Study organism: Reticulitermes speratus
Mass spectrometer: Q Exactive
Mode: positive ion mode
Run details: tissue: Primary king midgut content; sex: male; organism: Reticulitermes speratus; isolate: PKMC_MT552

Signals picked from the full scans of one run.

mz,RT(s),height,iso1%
298.2739,3230,2.6e4,-
232.0060,3230,2.4e4,-
820.7393,3231,2.2e4,-
341.3050,3236,2.3e4,-
615.4878,3236,2.2e4,-
387.9519,3238,2.3e4,-
332.0056,3240,2.3e4,-
512.8484,3240,2.1e4,-
680.4805,3242,2.7e4,-
260.1859,3242,2.1e4,-
251.1493,3246,6.1e4,-
511.8714,3249,3.1e4,-
297.2423,3249,3.1e4,-
349.2008,3249,2.4e4,-
389.1118,3249,2.1e4,-
281.2474,3250,2.2e4,-
230.1751,3253,3.9e4,-
355.1180,3253,3.4e4,-
583.9939,3253,2.3e4,-
358.3034,3253,2.1e4,-
226.1802,3255,7.9e4,-
229.1434,3255,2.8e4,-
232.9675,3257,2.1e4,-
505.2442,3259,2.7e4,-
304.1939,3259,2.2e4,-
234.0913,3259,2.2e4,-
268.2271,3259,2.1e4,-
794.7232,3259,2.1e4,-
416.1787,3261,2.5e4,-
385.3507,3261,2.1e4,-
274.1588,3263,2.1e4,-
282.1467,3265,2.0e4,-
316.2845,3267,2.1e4,-
269.1745,3269,3.1e4,-
446.1206,3269,2.3e4,-
494.2347,3269,2.1e4,-
452.3220,3272,2.9e4,-
238.0637,3274,4.0e4,-
371.1676,3276,3.8e4,-
627.8203,3276,2.4e4,-
